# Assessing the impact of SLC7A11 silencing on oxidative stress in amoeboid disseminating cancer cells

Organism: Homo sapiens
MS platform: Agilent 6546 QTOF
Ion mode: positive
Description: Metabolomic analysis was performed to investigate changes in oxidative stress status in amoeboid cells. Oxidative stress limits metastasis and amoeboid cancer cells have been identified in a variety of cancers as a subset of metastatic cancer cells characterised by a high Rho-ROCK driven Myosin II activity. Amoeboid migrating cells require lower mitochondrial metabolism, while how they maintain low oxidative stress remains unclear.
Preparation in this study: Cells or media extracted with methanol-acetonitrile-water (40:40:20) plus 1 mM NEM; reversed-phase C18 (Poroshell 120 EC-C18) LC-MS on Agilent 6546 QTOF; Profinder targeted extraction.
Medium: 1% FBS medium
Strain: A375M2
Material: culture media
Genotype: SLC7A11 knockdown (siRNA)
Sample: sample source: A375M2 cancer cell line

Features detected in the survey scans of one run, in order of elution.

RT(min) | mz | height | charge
4.21 | 122.059 | 2.5e4 | -
4.21 | 314.083 | 1.5e4 | 1
4.21 | 914.180 | 1.5e4 | 1
4.21 | 716.139 | 1.5e4 | -
4.21 | 694.157 | 1.4e4 | -
4.21 | 274.091 | 1.2e4 | -
4.21 | 936.163 | 1.2e4 | 1
4.21 | 908.165 | 1.0e4 | -
4.21 | 1150.169 | 8.4e3 | -
4.21 | 1166.135 | 7.4e3 | -
4.21 | 169.096 | 7.3e3 | -
4.21 | 700.169 | 7.2e3 | -
4.21 | 1144.154 | 6.0e3 | -
4.23 | 105.000 | 1.8e4 | -
4.23 | 108.044 | 1.7e4 | -
4.23 | 294.098 | 1.0e4 | -
4.23 | 572.055 | 8.9e3 | -
4.24 | 637.013 | 3.5e4 | 1
4.24 | 229.153 | 3.1e4 | 1
4.24 | 665.012 | 3.0e4 | 1
4.24 | 137.046 | 2.8e4 | -
4.24 | 658.995 | 2.8e4 | 1
4.24 | 615.032 | 2.8e4 | -
4.24 | 472.986 | 2.5e4 | -
4.24 | 873.003 | 2.2e4 | 1
4.24 | 851.020 | 1.9e4 | 1
4.24 | 429.010 | 1.9e4 | 1
4.24 | 643.027 | 1.8e4 | -
4.24 | 407.029 | 1.8e4 | 1
4.24 | 879.017 | 1.7e4 | 1
4.24 | 857.034 | 1.6e4 | 1
4.24 | 686.992 | 1.4e4 | 1
4.24 | 894.984 | 1.3e4 | 1
4.24 | 1093.024 | 1.2e4 | 1
4.24 | 1087.009 | 1.1e4 | 1
4.24 | 202.179 | 1.1e4 | -
4.24 | 1108.992 | 1.1e4 | 1
4.24 | 153.040 | 1.0e4 | -
4.24 | 252.970 | 1.0e4 | -
4.24 | 230.980 | 9.7e3 | -
